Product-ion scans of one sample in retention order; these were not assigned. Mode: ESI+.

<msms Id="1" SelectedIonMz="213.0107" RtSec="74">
<mz_array>137.0016 146.0070 176.0087 97.9947 135.0534 106.9999 116.0048 140.9589 137.9995 99.9903 107.9967 133.0839 142.8554 177.1665</mz_array>
<intensity_array>100 95 50 23 17 15 14 8 8 8 7 7 7 7</intensity_array>
</msms>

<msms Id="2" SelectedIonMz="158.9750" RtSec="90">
<mz_array>116.0055 137.0001 97.9949 106.9995 146.0062 117.0019 107.9993 133.9810 137.9972 127.0039 133.0429 125.0125 147.0049 98.9911</mz_array>
<intensity_array>100 64 62 61 48 38 29 22 22 13 13 13 12 12</intensity_array>
</msms>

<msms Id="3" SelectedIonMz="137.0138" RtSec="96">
<mz_array>106.9997 116.0048 97.9944 125.0079 108.0196 117.0049 124.9923 110.9953 121.9695 123.9931 119.0119 98.9940 109.0105 135.1230</mz_array>
<intensity_array>100 92 65 19 9 9 8 8 7 7 7 7 7 7</intensity_array>
</msms>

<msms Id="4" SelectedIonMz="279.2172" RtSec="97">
<mz_array>180.9855 116.0049 149.0070 204.9664 210.0950 70.0403 211.9654 240.9910 277.1756 185.9315 163.1140 185.1400 157.9979 203.0478</mz_array>
<intensity_array>100 76 72 66 66 62 62 62 62 61 59 59 58 57</intensity_array>
</msms>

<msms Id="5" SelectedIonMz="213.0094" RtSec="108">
<mz_array>146.0064 137.0022 176.0067 116.0032 97.9933 134.9784 107.0021 137.9966 147.0051 123.0223 109.0562 144.0616 132.0187 109.0977</mz_array>
<intensity_array>100 46 25 25 23 23 22 17 14 13 13 13 12 11</intensity_array>
</msms>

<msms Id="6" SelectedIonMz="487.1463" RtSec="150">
<mz_array>255.0487 256.0516 257.0540 293.2068 184.9674 336.3181 273.0620 348.9448 271.0204 334.0079 352.4142 407.1965 430.8710 290.0362</mz_array>
<intensity_array>100 16 10 10 6 6 5 5 5 5 5 5 5 4</intensity_array>
</msms>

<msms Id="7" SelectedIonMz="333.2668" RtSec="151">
<mz_array>255.0471 179.9609 211.0590 275.9866 223.1782 185.0350 256.9855 233.0267 178.9546 254.0780 295.0668 253.0260 315.0531 196.9557</mz_array>
<intensity_array>100 20 16 13 11 9 9 8 8 8 8 7 7 7</intensity_array>
</msms>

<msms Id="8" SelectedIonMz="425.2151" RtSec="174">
<mz_array>425.2148 423.2318 347.1475 109.0999 423.1971 167.0726 407.1723 254.1085 253.1038 299.0748 422.1979 263.1197 147.0792 389.1965</mz_array>
<intensity_array>100 85 69 58 53 51 47 46 45 45 40 40 38 37</intensity_array>
</msms>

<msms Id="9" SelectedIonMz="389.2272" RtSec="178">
<mz_array>387.1782 205.1279 373.2006 315.1547 329.1811 201.0312 166.0910 355.1569 179.1071 157.0639 161.0980 247.1295 367.1585 329.0880</mz_array>
<intensity_array>100 34 33 32 31 27 24 24 24 23 21 21 20 19</intensity_array>
</msms>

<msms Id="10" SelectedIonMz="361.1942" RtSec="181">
<mz_array>359.2206 359.1842 109.1012 359.1502 151.0732 165.0900 299.2057 303.0764 181.0487 359.2646 222.1267 137.0586 317.1739 328.2575</mz_array>
<intensity_array>100 88 73 72 47 44 43 42 40 38 38 37 37 37</intensity_array>
</msms>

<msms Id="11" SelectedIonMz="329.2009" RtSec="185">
<mz_array>327.1548 251.1266 287.1258 169.1225 271.1663 327.1996 251.1577 269.1583 147.1152 249.1134 253.2348 129.0770 131.0037 159.1224</mz_array>
<intensity_array>100 13 12 9 7 7 7 7 6 6 6 6 6 6</intensity_array>
</msms>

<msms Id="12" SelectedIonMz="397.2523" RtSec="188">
<mz_array>395.2387 351.1770 379.2064 303.1608 189.0526 221.1226 223.1312 243.1047 395.1578 174.0926 146.0958 175.1083 359.1435 335.2197</mz_array>
<intensity_array>100 49 26 25 23 21 21 19 19 19 18 18 17 17</intensity_array>
</msms>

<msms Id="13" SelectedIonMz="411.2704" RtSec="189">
<mz_array>409.2118 309.1663 365.1910 333.1662 409.1488 146.0945 393.2284 293.1668 335.1522 280.1614 173.0538 237.1072 285.1825 149.0947</mz_array>
<intensity_array>100 73 71 59 56 54 47 42 41 41 39 39 39 39</intensity_array>
</msms>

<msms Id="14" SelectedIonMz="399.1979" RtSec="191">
<mz_array>397.2032 189.1228 211.1495 221.1093 161.0456 337.1676 355.1272 109.1042 324.2064 265.1588 169.1209 167.1021 302.1570 397.1468</mz_array>
<intensity_array>100 28 27 27 23 23 23 23 23 22 22 21 21 20</intensity_array>
</msms>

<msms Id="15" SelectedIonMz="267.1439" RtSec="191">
<mz_array>265.1037 209.0754 265.1749 192.1424 197.1167 265.1384 247.1708 129.0588 137.0920 157.0665 133.0683 179.0440 188.0516 121.0879</mz_array>
<intensity_array>100 58 41 36 30 29 26 24 23 23 20 20 20 19</intensity_array>
</msms>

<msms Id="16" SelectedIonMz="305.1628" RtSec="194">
<mz_array>263.1605 215.1092 289.1796 303.1527 303.1947 137.0600 171.1158 247.1352 137.0961 185.0996 211.0599 303.1242 149.0932 147.1161</mz_array>
<intensity_array>100 95 93 91 87 69 68 68 62 60 58 56 55 52</intensity_array>
</msms>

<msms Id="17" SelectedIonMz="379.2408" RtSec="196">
<mz_array>192.1380 109.1021 305.1399 119.0538 239.1443 377.1885 377.2375 239.0520 181.0866 252.1240 181.1544 147.1165 200.0928 364.1274</mz_array>
<intensity_array>100 25 21 18 16 15 14 14 13 13 12 12 11 11</intensity_array>
</msms>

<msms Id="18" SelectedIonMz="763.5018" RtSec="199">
<mz_array>209.1156 369.1991 763.5021 703.4211 435.2097 273.1477 189.0488 457.2178 353.1704 415.2116 473.2538 609.3441 153.0570 445.2261</mz_array>
<intensity_array>100 98 94 90 82 79 78 77 76 76 70 67 66 66</intensity_array>
</msms>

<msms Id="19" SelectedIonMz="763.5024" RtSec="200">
<mz_array>703.4095 365.2309 439.2417 143.0911 433.2150 747.3860 564.3300 219.0699 301.1022 131.0693 761.3810 212.1246 216.0876 338.1622</mz_array>
<intensity_array>100 85 81 80 73 63 60 55 55 53 53 52 52 52</intensity_array>
</msms>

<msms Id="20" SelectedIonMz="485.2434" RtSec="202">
<mz_array>197.1145 293.1651 195.0684 209.0782 295.1195 381.1567 146.0944 253.1044 334.1675 209.0437 418.2208 214.1276 263.1270 289.1346</mz_array>
<intensity_array>100 78 77 75 74 66 64 63 62 61 61 59 59 59</intensity_array>
</msms>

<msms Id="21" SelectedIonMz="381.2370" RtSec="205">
<mz_array>379.2072 305.1365 379.2404 306.1393 333.1645 304.1820 227.1030 199.0246 175.1096 343.2263 109.1013 273.1107 191.1038 315.1972</mz_array>
<intensity_array>100 71 44 24 16 14 14 14 13 13 12 12 12 11</intensity_array>
</msms>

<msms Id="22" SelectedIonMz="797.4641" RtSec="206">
<mz_array>793.4091 289.1736 795.4271 305.1766 367.1831 474.2128 279.1208 363.2059 425.1734 441.2284 368.6870 417.2193 439.2157 435.2042</mz_array>
<intensity_array>100 93 82 73 66 59 58 58 55 55 54 52 49 47</intensity_array>
</msms>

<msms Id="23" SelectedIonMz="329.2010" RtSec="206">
<mz_array>327.1554 327.1960 275.2063 227.1401 228.0678 253.1773 329.2030 217.1776 97.0653 149.0655 175.1518 253.0570 270.1196 295.2200</mz_array>
<intensity_array>100 49 41 40 35 35 34 30 29 28 27 27 27 26</intensity_array>
</msms>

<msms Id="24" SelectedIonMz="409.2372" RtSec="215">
<mz_array>333.2022 332.1884 407.2243 149.0994 252.9302 202.1133 173.0118 175.1200 77.8951 407.1920 270.1227 144.0976 81.9060 108.0817</mz_array>
<intensity_array>100 40 36 32 31 28 27 26 26 26 26 25 23 23</intensity_array>
</msms>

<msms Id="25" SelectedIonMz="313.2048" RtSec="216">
<mz_array>275.2004 293.2119 235.1680 311.1570 257.1927 133.1026 149.0952 193.1256 239.1751 205.1202 203.1105 311.2150 143.0927 147.1156</mz_array>
<intensity_array>100 37 26 21 20 19 18 18 17 16 16 16 15 15</intensity_array>
</msms>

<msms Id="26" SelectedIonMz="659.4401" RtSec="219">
<mz_array>349.1711 333.2026 367.1776 251.0953 269.1060 331.1602 267.0897 285.1044 334.2079 237.0814 332.1580 255.0902 347.1807 249.0811</mz_array>
<intensity_array>100 74 54 51 45 43 38 28 22 19 16 15 14 14</intensity_array>
</msms>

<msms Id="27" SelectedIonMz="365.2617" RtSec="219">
<mz_array>363.2144 207.1463 331.1878 349.1669 363.1783 253.1141 289.1747 195.1776 328.2031 318.1969 215.1442 119.0857 330.2034 148.1195</mz_array>
<intensity_array>100 28 25 25 24 18 17 16 16 15 15 15 14 14</intensity_array>
</msms>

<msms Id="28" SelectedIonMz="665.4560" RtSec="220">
<mz_array>355.1851 333.2024 357.1968 356.1899 361.1983 327.2150 365.2321 663.3840 367.1779 313.1741 353.2213 335.1494 261.1071 273.1006</mz_array>
<intensity_array>100 37 21 21 17 16 13 12 9 9 9 8 8 8</intensity_array>
</msms>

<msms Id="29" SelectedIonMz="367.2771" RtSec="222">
<mz_array>365.2292 289.1749 349.1687 333.2022 331.1833 350.1754 275.1976 285.1054 267.0890 293.2074 319.2067 240.1206 278.1581 269.1068</mz_array>
<intensity_array>100 18 15 11 9 8 8 8 7 7 7 6 6 6</intensity_array>
</msms>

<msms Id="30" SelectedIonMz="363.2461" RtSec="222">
<mz_array>361.1981 347.1208 363.2480 327.2011 286.1575 105.0659 361.1539 181.1087 324.6970 324.2023 181.0524 197.1338 161.0980 272.1673</mz_array>
<intensity_array>100 31 30 28 26 22 21 18 18 17 17 17 17 16</intensity_array>
</msms>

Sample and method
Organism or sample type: Cyanobacteria
Mass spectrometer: maXis
Preparation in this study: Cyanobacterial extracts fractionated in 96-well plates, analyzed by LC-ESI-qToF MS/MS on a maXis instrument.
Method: LC-ESI-qToF MS/MS, maXis
Study: Cyanobacteria
Accession: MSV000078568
